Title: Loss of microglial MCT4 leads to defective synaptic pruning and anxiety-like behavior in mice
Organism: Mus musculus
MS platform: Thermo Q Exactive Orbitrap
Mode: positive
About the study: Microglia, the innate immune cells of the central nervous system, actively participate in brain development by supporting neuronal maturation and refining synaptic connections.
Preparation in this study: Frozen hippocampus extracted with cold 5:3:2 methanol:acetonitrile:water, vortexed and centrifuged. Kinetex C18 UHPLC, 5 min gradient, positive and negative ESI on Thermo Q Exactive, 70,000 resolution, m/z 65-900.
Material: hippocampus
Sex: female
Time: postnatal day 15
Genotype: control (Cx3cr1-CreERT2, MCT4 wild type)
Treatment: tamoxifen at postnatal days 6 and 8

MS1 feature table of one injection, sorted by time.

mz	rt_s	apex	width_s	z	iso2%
133.979	22	3.1e4	4	-	-
325.920	22	3.0e4	4	-	-
93.024	22	2.9e4	4	-	-
151.076	22	2.8e4	3	-	-
228.232	22	2.6e4	3	-	-
149.988	22	2.6e4	2	-	-
307.083	22	4.0e4	7	-	-
129.091	22	3.8e4	18	-	-
100.029	23	3.2e4	3	-	-
257.968	23	3.1e4	5	-	-
87.055	23	3.1e4	2	-	-
200.991	23	3.0e4	4	-	-
151.983	23	2.9e4	2	-	-
123.965	23	2.9e4	5	-	-
183.982	23	5.0e4	16	-	-
113.971	23	2.9e4	4	-	-
122.096	23	2.5e4	2	-	-
127.112	24	3.8e4	12	-	-
213.185	24	2.7e4	4	-	-
100.529	24	3.3e4	3	-	-
172.953	24	2.7e4	3	-	-
97.040	24	3.7e4	3	-	-
145.990	24	3.6e4	2	-	-
199.169	24	3.4e4	8	-	-
119.014	24	3.3e4	7	-	-
157.029	25	3.7e4	4	-	-
226.016	25	3.4e4	7	-	-
371.036	25	3.3e4	2	-	-
153.128	25	3.1e4	3	-	-
212.001	25	3.0e4	3	-	-
78.500	25	2.6e4	3	-	-
82.519	25	4.5e4	6	-	-
141.964	25	4.4e4	7	-	-
94.547	25	4.4e4	8	-	-
181.015	25	3.6e4	14	-	-
127.982	25	3.3e4	2	-	-
269.921	25	3.2e4	2	-	-
249.970	25	3.2e4	5	-	-
209.154	25	2.8e4	4	-	-
112.520	25	4.9e4	5	-	-
141.994	25	4.0e4	11	-	-
323.888	25	3.4e4	5	-	-
195.122	26	3.2e4	5	-	-
225.131	26	3.2e4	3	-	-
128.046	26	2.9e4	3	-	-
164.067	26	2.8e4	4	-	-
169.009	26	2.7e4	2	-	-
88.023	26	7.8e5	12	-	-
154.984	26	1.4e5	5	-	-
227.201	26	4.4e4	26	-	-
183.138	26	4.0e4	11	-	-
117.970	26	3.1e4	9	-	-
208.944	26	3.0e4	3	-	-
152.036	26	2.5e4	2	-	-
110.017	26	1.9e5	7	-	-
110.016	26	1.7e5	10	-	-
111.023	26	7.0e4	8	-	-
141.953	26	5.3e4	5	-	-
155.001	26	3.5e4	4	-	-
125.003	26	3.3e4	14	-	-
126.028	26	2.9e4	8	-	-
138.055	26	2.8e4	3	-	-
240.032	26	2.7e4	9	-	-
113.960	27	1.6e5	13	-	-
137.096	27	4.5e4	2	-	-
225.996	27	4.0e4	16	-	-
114.026	27	3.5e4	4	-	-
135.946	27	3.1e4	3	-	-
140.992	27	3.1e4	4	-	-
141.979	27	3.7e4	5	-	-
144.066	27	4.3e4	7	-	-
124.059	27	3.8e4	7	-	-
232.928	27	3.6e4	7	-	-
94.521	27	3.4e4	7	-	-
249.970	27	3.4e4	5	-	-
157.123	27	3.2e4	2	-	-
103.532	27	2.6e4	2	-	-
189.980	28	3.0e4	4	-	-
246.862	28	2.8e4	3	-	-
70.065	28	3.1e4	4	-	-
141.953	29	4.8e4	1	-	-
199.076	29	3.8e4	5	-	-
269.921	29	3.5e4	3	-	-
195.099	29	3.4e4	5	-	-
129.053	29	2.9e4	2	-	-
124.087	29	3.7e4	11	-	-
98.961	29	3.2e4	7	-	-
123.965	29	3.0e4	3	-	-
130.050	29	2.6e4	3	-	-
98.523	29	2.5e4	3	-	-
187.964	30	4.6e4	18	-	-
100.039	30	4.2e4	18	-	-
184.961	30	4.0e4	13	-	-
97.534	30	3.7e4	2	-	-
181.122	30	2.9e4	4	-	-
98.506	30	2.8e4	2	-	-
102.037	30	1.2e5	6	-	-
154.999	30	6.9e4	13	-	-
112.520	30	5.3e4	6	-	-
138.991	30	4.3e4	10	-	-
100.112	30	3.8e4	6	-	-
181.084	30	2.8e4	5	-	-
188.979	30	2.7e4	3	-	-
103.034	30	2.4e4	3	-	-
149.024	30	4.5e4	4	-	-
213.185	30	3.2e4	4	-	-
168.990	30	3.2e4	2	-	-
173.079	31	5.1e4	28	-	-
282.905	31	4.4e4	10	-	-
231.971	31	3.6e4	5	-	-
109.065	31	3.2e4	6	-	-
98.071	31	3.0e4	4	-	-
355.876	32	8.1e4	4	-	-
141.965	32	5.1e4	4	-	-
118.032	32	4.1e4	29	-	-
87.055	32	4.1e4	3	-	-
167.020	32	3.5e4	3	-	-
234.170	32	3.1e4	2	-	-
110.024	32	2.0e5	26	-	-
182.994	32	1.5e5	17	-	-
102.038	32	1.3e5	4	-	-
90.529	32	1.2e5	15	-	-
124.544	32	4.5e4	5	-	-
137.096	32	4.1e4	4	-	-
91.529	32	3.4e4	2	-	-
122.097	32	3.4e4	5	-	-
85.028	32	3.3e4	3	-	-
275.938	32	3.2e4	3	-	-
127.112	32	3.2e4	3	-	-
307.083	32	3.2e4	2	-	-
112.956	32	3.1e4	3	-	-
115.017	32	3.1e4	4	-	-
224.996	32	3.0e4	3	-	-
123.049	32	1.2e5	5	-	-
133.975	32	1.1e5	4	-	-
110.025	32	9.0e4	26	-	-
102.039	32	5.0e4	5	-	-
182.996	32	5.0e4	5	-	-
129.066	32	3.5e4	3	-	-
126.537	32	3.2e4	3	-	-
169.009	32	2.9e4	3	-	-
72.937	33	2.8e5	6	-	-
182.979	33	1.0e5	6	-	-
125.964	33	7.7e4	4	-	-
235.960	33	4.7e4	3	-	-
212.000	33	4.1e4	2	-	-
161.973	33	4.0e4	4	-	-
98.060	33	3.6e4	3	-	-
269.921	33	3.5e4	1	-	-
246.862	33	3.5e4	2	-	-
129.959	33	3.3e4	7	-	-
68.993	33	3.9e5	14	-	-
154.984	33	1.7e5	10	-	-
143.981	33	5.0e4	7	-	-
145.990	33	4.1e4	4	-	-
143.963	33	4.1e4	18	-	-
166.991	33	4.0e4	5	-	-
140.952	33	4.0e4	16	-	-
88.525	33	3.9e4	2	-	-
154.979	33	3.8e4	2	-	-
157.029	33	3.6e4	5	-	-
106.992	33	3.5e4	5	-	-
100.051	33	3.4e4	2	-	-
169.998	33	3.3e4	2	-	-
86.007	33	3.0e4	3	-	-
163.965	33	2.9e4	3	-	-
77.999	33	6.8e5	17	-	-
203.223	33	6.2e5	2	1	-
141.953	33	5.9e4	5	-	-
155.001	33	4.8e4	6	-	-
104.532	33	4.8e4	20	-	-
188.458	33	4.5e4	12	-	-
121.101	33	4.2e4	1	-	-
339.860	33	4.0e4	3	-	-
168.010	33	3.4e4	7	-	-
102.115	34	5.3e4	2	-	-
98.961	34	4.9e4	2	-	-
184.486	34	4.5e4	4	-	-
85.089	34	3.9e4	2	-	-
109.515	34	3.7e4	2	-	-
127.972	34	5.2e4	8	-	-
318.887	34	3.7e4	3	-	-
208.087	34	2.7e5	1	-	-
112.112	34	2.6e5	2	-	-
65.073	34	1.6e5	2	-	-
210.085	34	1.2e5	1	-	-
160.181	34	6.7e4	1	-	-
147.163	34	5.9e4	1	-	-
188.979	34	3.7e4	2	-	-
96.961	35	1.4e5	3	-	-
182.977	35	1.4e5	6	-	-
202.228	35	8.2e4	1	-	-
90.507	35	1.9e5	5	-	-
101.509	35	8.5e4	4	-	-
155.502	35	1.6e5	2	-	-
146.497	35	1.4e5	2	-	-
99.044	35	9.2e4	3	-	-
232.923	35	8.1e4	2	-	-
112.520	35	6.2e4	6	-	-
111.010	36	7.4e5	2	-	-
